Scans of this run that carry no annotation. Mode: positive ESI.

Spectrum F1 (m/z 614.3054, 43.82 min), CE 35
596.0962 Th / 100
595.0604 Th / 19
586.8994 Th / 10
583.7673 Th / 16
578.2676 Th / 12
573.8134 Th / 18
572.7656 Th / 42
571.1414 Th / 6
567.9992 Th / 3
541.2267 Th / 5
539.7580 Th / 6
484.9048 Th / 9

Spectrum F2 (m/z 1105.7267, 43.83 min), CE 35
1088.2651 Th / 100
1013.8888 Th / 46

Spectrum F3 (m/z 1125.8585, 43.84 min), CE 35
1110.6390 Th / 87
1108.8032 Th / 53
1108.0107 Th / 64
1065.8298 Th / 100
892.0426 Th / 9
879.0579 Th / 17
549.1398 Th / 39

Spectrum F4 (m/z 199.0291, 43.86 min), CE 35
181.0490 Th / 6
180.1329 Th / 3
163.1433 Th / 3
157.9871 Th / 100
128.0923 Th / 3
125.1042 Th / 3
121.0621 Th / 11
113.9435 Th / 7
110.9075 Th / 10
109.0604 Th / 3
107.0160 Th / 12
100.0981 Th / 6
97.0550 Th / 17
94.9861 Th / 12
92.9772 Th / 10
82.8889 Th / 19
80.9614 Th / 15
78.9508 Th / 3
72.0713 Th / 4
71.0696 Th / 4
68.9947 Th / 12
67.0815 Th / 5

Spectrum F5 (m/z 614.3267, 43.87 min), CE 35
606.0750 Th / 21
596.8478 Th / 27
596.1379 Th / 80
595.3082 Th / 15
591.0532 Th / 24
589.0812 Th / 13
586.4275 Th / 6
583.2800 Th / 100
573.7523 Th / 10
572.6495 Th / 16
571.0330 Th / 4
568.4028 Th / 28
567.6070 Th / 16
553.4353 Th / 8
535.4073 Th / 5
532.9282 Th / 15
529.2523 Th / 9
502.7859 Th / 9
479.1649 Th / 4
389.2000 Th / 7
294.3119 Th / 18

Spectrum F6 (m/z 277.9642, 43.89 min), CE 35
268.7540 Th / 2
267.8744 Th / 5
261.0421 Th / 9
260.0113 Th / 24
259.2679 Th / 7
258.2083 Th / 3
254.7831 Th / 9
249.9907 Th / 4
249.1950 Th / 2
246.0365 Th / 4
236.8353 Th / 89
235.2705 Th / 100
232.0008 Th / 4
227.1861 Th / 4
218.1764 Th / 7
217.0634 Th / 3
194.8845 Th / 2
181.0272 Th / 2
163.1939 Th / 8
149.0924 Th / 3
120.9222 Th / 3
101.8940 Th / 2

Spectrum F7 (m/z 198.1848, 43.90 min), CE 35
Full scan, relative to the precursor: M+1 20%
180.0486 Th / 39
156.9654 Th / 74
156.1698 Th / 26
135.0770 Th / 18
128.0363 Th / 34
125.0247 Th / 24
120.9988 Th / 53
113.9629 Th / 27
111.0226 Th / 41
109.0690 Th / 18
107.0213 Th / 55
100.1061 Th / 23
96.9556 Th / 90
95.0574 Th / 46
93.1155 Th / 43
85.9379 Th / 22
83.0051 Th / 100
80.9664 Th / 59
79.0030 Th / 24
72.1032 Th / 20
69.0168 Th / 54
67.0625 Th / 20

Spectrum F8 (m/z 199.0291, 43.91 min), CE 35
181.0990 Th / 6
180.0203 Th / 4
157.9039 Th / 100
128.0421 Th / 5
125.0486 Th / 5
121.0990 Th / 10
114.0708 Th / 6
110.9883 Th / 9
106.9671 Th / 12
100.0602 Th / 6
97.0157 Th / 20
96.0829 Th / 3
95.0570 Th / 10
93.0034 Th / 9
86.0178 Th / 4
83.0230 Th / 24
81.0217 Th / 12
78.9944 Th / 6
72.0650 Th / 5
71.0032 Th / 3
69.0546 Th / 10
67.0007 Th / 5

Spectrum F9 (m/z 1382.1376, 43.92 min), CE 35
1359.7566 Th / 100
1345.8806 Th / 62
1335.4329 Th / 25
1218.6310 Th / 73

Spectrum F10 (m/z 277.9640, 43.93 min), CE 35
261.2863 Th / 4
260.1033 Th / 24
259.1852 Th / 19
258.2751 Th / 4
254.9784 Th / 12
249.1347 Th / 3
248.2125 Th / 3
242.1935 Th / 4
237.0679 Th / 64
235.1997 Th / 100
232.1673 Th / 7
222.0579 Th / 4
221.0251 Th / 6
206.2188 Th / 3
177.2049 Th / 4
161.1506 Th / 3
151.0681 Th / 3

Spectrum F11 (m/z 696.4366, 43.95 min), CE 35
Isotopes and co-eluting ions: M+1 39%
679.2816 Th / 100
677.6404 Th / 4
651.0316 Th / 6
650.0635 Th / 4
635.5198 Th / 3
591.3172 Th / 3
587.0810 Th / 7
549.9252 Th / 5
547.4874 Th / 4
441.1204 Th / 3
397.2886 Th / 5
356.9382 Th / 6
353.2272 Th / 9
221.2661 Th / 6

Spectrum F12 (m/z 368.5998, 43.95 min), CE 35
359.8518 Th / 5
353.1911 Th / 4
351.1670 Th / 43
350.2557 Th / 33
346.7528 Th / 5
345.0853 Th / 7
340.2991 Th / 3
337.9065 Th / 3
333.0155 Th / 7
328.0447 Th / 5
327.1090 Th / 100
325.0762 Th / 9
321.9142 Th / 7
314.7909 Th / 3
311.2791 Th / 66
310.2404 Th / 21
284.2308 Th / 5
280.7362 Th / 3
276.1495 Th / 4
243.2023 Th / 9
220.9665 Th / 3
200.1651 Th / 3

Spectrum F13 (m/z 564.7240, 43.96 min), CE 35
555.7496 Th / 26
550.8087 Th / 6
548.8896 Th / 5
547.5192 Th / 100
546.1479 Th / 13
545.2327 Th / 4
536.7617 Th / 23
534.6628 Th / 10
526.1108 Th / 8
522.9856 Th / 8
520.6379 Th / 17
493.1451 Th / 13
491.8831 Th / 6
487.4081 Th / 10
476.3859 Th / 5
475.2220 Th / 16
437.6960 Th / 9
423.5008 Th / 12
407.0809 Th / 12
363.1520 Th / 7
336.1935 Th / 11
312.8298 Th / 15

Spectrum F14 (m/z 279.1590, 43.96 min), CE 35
265.0471 Th / 2
251.2244 Th / 3
237.9825 Th / 31
237.2067 Th / 8
233.0303 Th / 5
223.0085 Th / 2
221.2201 Th / 4
215.0503 Th / 4
204.9333 Th / 100
201.1623 Th / 10
169.1819 Th / 2
167.0131 Th / 46
149.0421 Th / 40

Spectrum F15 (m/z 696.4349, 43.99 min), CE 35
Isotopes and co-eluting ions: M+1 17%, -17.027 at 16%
679.4743 Th / 100
678.8243 Th / 20
677.4559 Th / 3
668.5096 Th / 3
661.0151 Th / 5
635.3436 Th / 6
591.4156 Th / 12
573.2964 Th / 3
485.2979 Th / 4
401.2297 Th / 6
397.1409 Th / 5
353.2238 Th / 2
309.1365 Th / 9
288.7928 Th / 3
265.0081 Th / 5

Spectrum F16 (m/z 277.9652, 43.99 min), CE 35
263.0820 Th / 2
261.2182 Th / 2
260.2614 Th / 21
259.0604 Th / 18
254.8780 Th / 6
254.2686 Th / 5
249.0812 Th / 9
244.9449 Th / 5
236.9555 Th / 97
235.2077 Th / 100
234.0843 Th / 5
231.9997 Th / 8
221.2092 Th / 5
218.1521 Th / 11
214.9568 Th / 3
205.9573 Th / 4
189.0456 Th / 4
154.9308 Th / 4
98.9698 Th / 3

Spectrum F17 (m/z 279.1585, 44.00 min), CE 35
261.1519 Th / 17
243.1976 Th / 3
237.7839 Th / 18
234.9924 Th / 3
233.1608 Th / 3
225.2869 Th / 2
221.2437 Th / 6
219.1420 Th / 2
209.0758 Th / 3
204.9263 Th / 100
203.9047 Th / 6
200.9085 Th / 7
167.0290 Th / 44
149.0053 Th / 30

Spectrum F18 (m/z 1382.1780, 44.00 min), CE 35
1364.3689 Th / 61
1277.4062 Th / 100
1261.2579 Th / 75

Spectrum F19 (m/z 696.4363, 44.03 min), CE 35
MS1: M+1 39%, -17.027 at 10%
679.9587 Th / 3
679.3049 Th / 100
677.8209 Th / 6
635.3200 Th / 5
591.2994 Th / 3
485.2454 Th / 2
441.0424 Th / 5
397.2696 Th / 8
353.2119 Th / 3
265.1451 Th / 3

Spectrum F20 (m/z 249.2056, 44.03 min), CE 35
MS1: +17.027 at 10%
231.1010 Th / 9
221.1545 Th / 3
208.0751 Th / 2
193.1586 Th / 2
174.9980 Th / 13
173.1480 Th / 100
133.1288 Th / 2
117.0699 Th / 14
114.8572 Th / 29
100.9029 Th / 7

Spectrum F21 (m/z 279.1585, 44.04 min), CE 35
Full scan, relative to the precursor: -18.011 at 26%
270.2900 Th / 2
261.1333 Th / 23
255.9221 Th / 3
251.1517 Th / 3
237.9580 Th / 22
236.8900 Th / 4
234.8507 Th / 8
223.1279 Th / 3
222.2327 Th / 3
221.1547 Th / 4
204.8716 Th / 100
203.2434 Th / 6
202.1922 Th / 2
201.2061 Th / 9
189.2027 Th / 2
166.9193 Th / 45
149.0127 Th / 34
130.8585 Th / 3

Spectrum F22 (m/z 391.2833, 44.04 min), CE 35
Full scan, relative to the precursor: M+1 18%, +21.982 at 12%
377.8625 Th / 6
377.0759 Th / 4
374.1073 Th / 21
368.9183 Th / 11
357.2999 Th / 4
350.7883 Th / 11
346.0715 Th / 6
344.3015 Th / 3
334.2347 Th / 5
328.9747 Th / 4
289.0765 Th / 4
279.9028 Th / 34
278.7625 Th / 16
261.9008 Th / 7
260.0813 Th / 11
257.1702 Th / 3
175.0252 Th / 6
167.9372 Th / 10
167.0096 Th / 33
150.0198 Th / 73
148.9073 Th / 100
118.8891 Th / 4

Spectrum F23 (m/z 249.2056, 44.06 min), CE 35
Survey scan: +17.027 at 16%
232.0392 Th / 2
231.0884 Th / 8
207.9171 Th / 3
203.1384 Th / 3
193.2298 Th / 2
175.0126 Th / 9
173.0474 Th / 100
117.0194 Th / 12
114.9249 Th / 34
100.9306 Th / 5

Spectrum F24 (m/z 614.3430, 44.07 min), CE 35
604.5599 Th / 37
603.0267 Th / 21
600.3607 Th / 100
596.9096 Th / 51
596.0361 Th / 97
594.7762 Th / 36
593.4935 Th / 99
585.8353 Th / 31
577.8392 Th / 39
573.7397 Th / 32
567.8546 Th / 37
551.6801 Th / 14
540.9443 Th / 73
522.5632 Th / 64
513.1694 Th / 28
484.8099 Th / 13
471.1160 Th / 12
269.8325 Th / 64
265.3266 Th / 30

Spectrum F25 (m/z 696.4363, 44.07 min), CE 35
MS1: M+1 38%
689.0374 Th / 4
680.3079 Th / 57
679.3647 Th / 100
653.0845 Th / 3
651.0091 Th / 2
641.0388 Th / 3
636.6431 Th / 5
635.2573 Th / 4
574.3114 Th / 2
573.1387 Th / 7
529.6558 Th / 5
485.1408 Th / 2
442.2352 Th / 2
354.0082 Th / 3
352.8807 Th / 3
266.2464 Th / 5

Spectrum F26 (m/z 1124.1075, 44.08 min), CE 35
1106.2860 Th / 38
1099.9954 Th / 55
1010.5704 Th / 33
992.1815 Th / 100
991.2124 Th / 94
893.5981 Th / 13
891.2596 Th / 32
455.3041 Th / 21

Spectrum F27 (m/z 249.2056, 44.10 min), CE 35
231.0687 Th / 10
221.1273 Th / 2
208.0358 Th / 4
203.0609 Th / 6
193.0929 Th / 2
175.0205 Th / 9
173.0177 Th / 100
134.9972 Th / 4
116.9091 Th / 11
114.8933 Th / 36
101.0103 Th / 5

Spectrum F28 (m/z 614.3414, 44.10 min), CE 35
605.7226 Th / 72
597.1809 Th / 38
595.8773 Th / 60
590.5472 Th / 14
585.2278 Th / 31
579.5429 Th / 27
573.5019 Th / 78
572.8043 Th / 100
567.6950 Th / 93
559.1756 Th / 18
555.4482 Th / 23
541.2254 Th / 26
515.5242 Th / 41
507.1866 Th / 36
504.0081 Th / 77
458.3367 Th / 7
421.5069 Th / 24
358.4161 Th / 46
280.9630 Th / 15
222.0338 Th / 38

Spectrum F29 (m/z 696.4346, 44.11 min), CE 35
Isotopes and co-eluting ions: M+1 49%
681.7823 Th / 6
680.4473 Th / 72
679.3892 Th / 100
668.6750 Th / 6
662.5855 Th / 3
661.2044 Th / 3
635.5771 Th / 3
615.8967 Th / 3
535.3298 Th / 3
441.2302 Th / 2
354.3705 Th / 5
310.3793 Th / 3
266.1850 Th / 4
265.2295 Th / 4

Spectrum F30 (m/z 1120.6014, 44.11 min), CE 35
1082.5020 Th / 98
890.2083 Th / 100
632.1904 Th / 39

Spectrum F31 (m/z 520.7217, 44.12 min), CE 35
512.5672 Th / 47
511.8719 Th / 28
505.3182 Th / 11
504.1006 Th / 37
503.0811 Th / 100
500.3580 Th / 31
493.7507 Th / 41
479.8328 Th / 19
478.8650 Th / 26
476.8640 Th / 33
475.7697 Th / 23
475.0656 Th / 74
464.9741 Th / 47
457.4510 Th / 13
454.3877 Th / 39
451.4675 Th / 26
448.8583 Th / 11
425.0434 Th / 20
307.8694 Th / 34
282.1423 Th / 18
232.1031 Th / 28
223.1209 Th / 12

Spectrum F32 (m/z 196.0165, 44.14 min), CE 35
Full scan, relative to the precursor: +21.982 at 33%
181.2074 Th / 2
178.1833 Th / 3
177.2265 Th / 4
172.8982 Th / 2
154.9319 Th / 69
152.0086 Th / 3
151.1564 Th / 7
139.1407 Th / 10
137.9827 Th / 100
136.0285 Th / 5
135.0580 Th / 15
133.1340 Th / 3

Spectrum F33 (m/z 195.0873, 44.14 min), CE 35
177.0860 Th / 7
167.1336 Th / 2
162.9798 Th / 4
153.9216 Th / 6
151.0333 Th / 5
137.9774 Th / 100
135.0767 Th / 21
133.1206 Th / 7
110.1274 Th / 4
89.0005 Th / 7

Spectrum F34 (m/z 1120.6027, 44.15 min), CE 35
1113.1097 Th / 12
1103.4291 Th / 100
1089.9165 Th / 56
1075.8711 Th / 23
1074.5535 Th / 21
1060.7944 Th / 23
1053.5703 Th / 48
890.2156 Th / 52
858.3223 Th / 37
778.2979 Th / 33
683.1639 Th / 18

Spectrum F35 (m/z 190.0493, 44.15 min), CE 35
177.8885 Th / 3
172.0504 Th / 30
167.0246 Th / 3
164.1658 Th / 3
162.0070 Th / 2
158.0455 Th / 3
148.9039 Th / 100
145.1785 Th / 9

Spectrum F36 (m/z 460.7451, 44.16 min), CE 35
451.3300 Th / 9
446.0256 Th / 6
443.3327 Th / 56
442.1799 Th / 34
434.8412 Th / 8
431.2627 Th / 4
426.0223 Th / 18
422.4720 Th / 26
419.9394 Th / 10
419.1846 Th / 100
417.1532 Th / 7
416.3430 Th / 20
415.1312 Th / 13
398.8405 Th / 11
379.2597 Th / 8
362.3167 Th / 7
344.2530 Th / 6
329.3324 Th / 12
308.9176 Th / 9
299.3361 Th / 4
178.2288 Th / 5
147.0665 Th / 6

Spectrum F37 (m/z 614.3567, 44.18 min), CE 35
602.3977 Th / 100
597.2182 Th / 34
596.1934 Th / 65
595.1257 Th / 21
594.1971 Th / 58
579.7481 Th / 37
578.6616 Th / 9
576.2822 Th / 19
572.8372 Th / 62
571.3090 Th / 59
569.1476 Th / 23
567.4885 Th / 51
554.9998 Th / 43
551.1854 Th / 22
520.2231 Th / 38
518.3782 Th / 32
514.0060 Th / 26
482.9191 Th / 55
464.2007 Th / 48
416.3370 Th / 15
357.2831 Th / 51
341.0623 Th / 30

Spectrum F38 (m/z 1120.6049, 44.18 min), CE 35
1103.1016 Th / 16
1101.7773 Th / 16
990.1750 Th / 100
878.4983 Th / 21
765.8927 Th / 14

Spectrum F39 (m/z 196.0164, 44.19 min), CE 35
178.1671 Th / 7
177.1144 Th / 6
172.9532 Th / 3
163.0580 Th / 3
154.8805 Th / 84
151.9248 Th / 5
151.1155 Th / 4
139.0616 Th / 18
138.1222 Th / 100
137.0938 Th / 2
135.0837 Th / 12
134.0089 Th / 3
133.0240 Th / 3
109.9939 Th / 2
88.9937 Th / 3
81.0081 Th / 2

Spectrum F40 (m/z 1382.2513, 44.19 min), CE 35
1327.8381 Th / 54
1275.3845 Th / 100

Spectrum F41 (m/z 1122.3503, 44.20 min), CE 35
1114.6428 Th / 2
1048.1880 Th / 3
991.1497 Th / 29
990.1741 Th / 100
970.0166 Th / 4
891.2783 Th / 5
890.0283 Th / 25
879.1138 Th / 8
878.1406 Th / 34
859.1216 Th / 4
807.9954 Th / 4
790.0851 Th / 7
778.6965 Th / 4
778.0371 Th / 13
765.9904 Th / 6
758.1904 Th / 9
666.4649 Th / 6
655.0293 Th / 8
567.2324 Th / 3
343.1466 Th / 2

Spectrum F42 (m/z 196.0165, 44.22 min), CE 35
184.1593 Th / 9
178.1436 Th / 7
177.1516 Th / 3
172.8623 Th / 5
168.0108 Th / 2
163.1294 Th / 3
154.9882 Th / 82
151.9845 Th / 6
151.1839 Th / 7
139.0744 Th / 24
138.0516 Th / 100
136.1188 Th / 5
135.0968 Th / 11
132.9591 Th / 2
110.0233 Th / 3
89.0488 Th / 5

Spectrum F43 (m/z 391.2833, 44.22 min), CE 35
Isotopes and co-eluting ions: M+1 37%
383.1429 Th / 7
374.1906 Th / 36
366.9626 Th / 4
363.9869 Th / 18
351.1462 Th / 20
350.2638 Th / 9
347.2018 Th / 18
343.0684 Th / 5
333.2048 Th / 8
303.0484 Th / 4
295.2700 Th / 4
286.0923 Th / 6
283.3508 Th / 6
279.8712 Th / 23
278.8516 Th / 21
264.9135 Th / 6
259.8623 Th / 10
167.8395 Th / 14
166.9775 Th / 54
150.0249 Th / 83
148.9743 Th / 100
121.0498 Th / 4

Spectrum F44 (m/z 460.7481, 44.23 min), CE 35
451.4821 Th / 39
448.0956 Th / 19
443.2716 Th / 98
442.0921 Th / 34
437.3536 Th / 5
420.1589 Th / 35
419.0461 Th / 100
415.1951 Th / 60
413.8839 Th / 22
409.1201 Th / 8
406.4404 Th / 28
404.2041 Th / 29
398.3840 Th / 15
371.9964 Th / 12
366.3911 Th / 16
349.3253 Th / 10
334.2987 Th / 8
322.3371 Th / 27
303.1876 Th / 42
271.0989 Th / 14
246.2072 Th / 13
159.0628 Th / 5

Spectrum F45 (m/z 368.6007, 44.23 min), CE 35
351.2581 Th / 33
350.1453 Th / 49
348.1075 Th / 4
345.0033 Th / 20
341.3422 Th / 6
339.9693 Th / 11
333.3041 Th / 6
332.2712 Th / 14
328.1903 Th / 18
327.0788 Th / 100
326.2490 Th / 5
325.2795 Th / 6
310.2656 Th / 3
309.1922 Th / 6
306.1049 Th / 5
294.6910 Th / 6
280.1995 Th / 6
242.9085 Th / 3
239.0022 Th / 7
164.8940 Th / 5
155.1108 Th / 4
147.1425 Th / 3

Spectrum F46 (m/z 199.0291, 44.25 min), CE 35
181.1476 Th / 5
163.0889 Th / 2
157.8975 Th / 100
156.1405 Th / 2
134.9563 Th / 4
128.0877 Th / 3
125.0911 Th / 3
121.0942 Th / 11
111.0536 Th / 8
107.0955 Th / 8
100.0734 Th / 7
96.9091 Th / 20
95.0782 Th / 8
92.9955 Th / 7
86.1138 Th / 5
83.0445 Th / 16
80.9572 Th / 9
78.8996 Th / 4
71.9729 Th / 4
70.9342 Th / 2
68.9731 Th / 9
67.0119 Th / 3

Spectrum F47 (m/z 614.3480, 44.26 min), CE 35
603.4355 Th / 39
600.1711 Th / 37
596.8543 Th / 15
595.9708 Th / 98
592.7510 Th / 68
578.2807 Th / 57
575.9163 Th / 26
572.5455 Th / 41
570.8574 Th / 23
567.8956 Th / 59
567.1767 Th / 15
556.4247 Th / 100
555.3742 Th / 26
534.9510 Th / 46
527.2455 Th / 25
517.0536 Th / 44
477.0657 Th / 40
424.9316 Th / 26
350.3652 Th / 45
333.4057 Th / 46
287.1948 Th / 20
272.1487 Th / 52

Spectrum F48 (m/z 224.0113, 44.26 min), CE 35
209.0820 Th / 2
208.0599 Th / 7
207.0052 Th / 20
206.0734 Th / 7
203.1213 Th / 2
200.8636 Th / 11
182.9789 Th / 100
179.8956 Th / 4
154.0538 Th / 2
152.9589 Th / 11
152.0896 Th / 3

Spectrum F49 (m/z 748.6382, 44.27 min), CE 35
738.9278 Th / 26
731.8408 Th / 23
730.7768 Th / 73
730.1525 Th / 100
712.4724 Th / 90
679.1229 Th / 61
652.0974 Th / 54
639.7565 Th / 79
557.1819 Th / 24

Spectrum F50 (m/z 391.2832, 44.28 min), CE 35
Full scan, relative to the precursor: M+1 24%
374.7875 Th / 19
374.0960 Th / 17
367.9861 Th / 4
351.0303 Th / 10
348.8787 Th / 7
347.4115 Th / 7
334.3541 Th / 6
332.0759 Th / 2
329.1031 Th / 12
311.0410 Th / 6
303.0106 Th / 5
290.0234 Th / 5
280.1022 Th / 21
279.1062 Th / 33
260.2723 Th / 3
245.1752 Th / 4
168.1425 Th / 11
167.0085 Th / 12
150.0347 Th / 94
148.9531 Th / 100
144.8436 Th / 4
138.9932 Th / 7

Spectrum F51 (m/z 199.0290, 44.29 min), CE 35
181.1428 Th / 6
157.9932 Th / 100
135.0949 Th / 4
128.0674 Th / 7
124.9869 Th / 4
121.0631 Th / 10
114.1122 Th / 5
110.9411 Th / 14
107.0340 Th / 13
100.0825 Th / 5
96.9868 Th / 22
96.0558 Th / 3
94.9244 Th / 10
93.0347 Th / 8
85.9053 Th / 4
83.0516 Th / 18
80.9789 Th / 10
78.8881 Th / 3
72.0713 Th / 5
70.9783 Th / 3
68.9508 Th / 11
67.0151 Th / 3

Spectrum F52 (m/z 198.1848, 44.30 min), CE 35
180.1022 Th / 38
163.1734 Th / 15
157.0281 Th / 53
142.1302 Th / 13
128.0879 Th / 33
125.0911 Th / 19
121.0840 Th / 48
114.0491 Th / 30
110.9725 Th / 38
106.9935 Th / 54
100.0226 Th / 29
96.8973 Th / 100
95.0790 Th / 55
92.9879 Th / 48
86.0669 Th / 19
82.9048 Th / 96
81.0184 Th / 46
78.9571 Th / 25
72.0317 Th / 27
71.0616 Th / 11
69.0155 Th / 40
67.0637 Th / 20

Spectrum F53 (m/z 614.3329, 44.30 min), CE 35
607.4551 Th / 100
598.8291 Th / 41
596.8345 Th / 30
596.0158 Th / 91
595.1865 Th / 44
586.0787 Th / 63
578.8777 Th / 9
576.0543 Th / 21
575.4520 Th / 22
572.6127 Th / 91
570.7872 Th / 28
567.6464 Th / 47
560.1573 Th / 9
557.9659 Th / 25
551.5483 Th / 13
533.8856 Th / 54
528.0078 Th / 40
516.0362 Th / 20
503.0381 Th / 15
453.6868 Th / 24
423.7368 Th / 65
384.4192 Th / 55

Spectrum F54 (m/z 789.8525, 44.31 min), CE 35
772.5103 Th / 20
771.8205 Th / 73
770.8777 Th / 34
754.4704 Th / 59
752.7034 Th / 48
748.5161 Th / 21
747.5937 Th / 36
743.9487 Th / 100
733.4954 Th / 18
725.6122 Th / 97
718.4959 Th / 27
661.5764 Th / 49
440.9108 Th / 42
427.1869 Th / 52

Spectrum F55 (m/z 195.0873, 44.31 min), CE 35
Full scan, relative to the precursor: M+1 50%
180.0401 Th / 2
177.0869 Th / 10
167.0551 Th / 3
153.9996 Th / 5
151.0024 Th / 8
138.0481 Th / 100
135.1672 Th / 2
133.0753 Th / 5
110.0536 Th / 2
88.9397 Th / 5

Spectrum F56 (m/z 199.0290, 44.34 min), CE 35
181.1125 Th / 5
180.1814 Th / 5
163.1816 Th / 3
157.8914 Th / 100
128.1673 Th / 5
125.0031 Th / 6
121.0281 Th / 9
114.0039 Th / 6
111.1500 Th / 9
109.1278 Th / 3
107.0256 Th / 11
100.0574 Th / 5
97.9276 Th / 3
96.9547 Th / 21
95.0287 Th / 10
93.0373 Th / 7
86.0139 Th / 4
83.0015 Th / 19
81.0482 Th / 9
79.0490 Th / 4
72.0709 Th / 4
68.9923 Th / 11

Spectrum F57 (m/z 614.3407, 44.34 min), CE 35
598.0320 Th / 9
597.3933 Th / 39
596.0236 Th / 100
585.4235 Th / 70
578.1345 Th / 6
576.3981 Th / 16
571.7952 Th / 11
567.9701 Th / 13
565.7425 Th / 35
557.8329 Th / 18
554.5294 Th / 40
542.7563 Th / 6
519.9071 Th / 6
517.9481 Th / 9
496.7006 Th / 28
427.6818 Th / 26
372.0884 Th / 18
310.3475 Th / 5
266.1029 Th / 5
248.1100 Th / 5

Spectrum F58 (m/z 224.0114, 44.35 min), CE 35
208.1021 Th / 5
207.1093 Th / 16
206.0823 Th / 6
200.7848 Th / 12
182.9843 Th / 100
153.0883 Th / 11
152.0815 Th / 5
104.8902 Th / 2

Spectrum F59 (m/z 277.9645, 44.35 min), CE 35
260.9786 Th / 3
260.1406 Th / 16
259.2704 Th / 22
249.9354 Th / 18
242.2974 Th / 5
236.9314 Th / 65
236.2863 Th / 26
235.2402 Th / 100
232.0040 Th / 4
231.1155 Th / 8
223.0285 Th / 4
221.0739 Th / 6
220.2038 Th / 5
219.0414 Th / 4
214.9022 Th / 4
207.1550 Th / 6
205.9814 Th / 3
195.9578 Th / 7
159.0518 Th / 3
149.1348 Th / 3
130.9249 Th / 3
93.9765 Th / 3

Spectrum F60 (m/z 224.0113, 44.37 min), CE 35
208.1514 Th / 10
207.0960 Th / 19
206.0605 Th / 6
205.2332 Th / 2
200.8313 Th / 6
182.9862 Th / 100
165.1382 Th / 5
153.0665 Th / 11
152.0462 Th / 5

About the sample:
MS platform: LTQ-FT (Thermo Fisher Scientific)
Sample: blank or medium control
Data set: LC-MS analysis of parsley
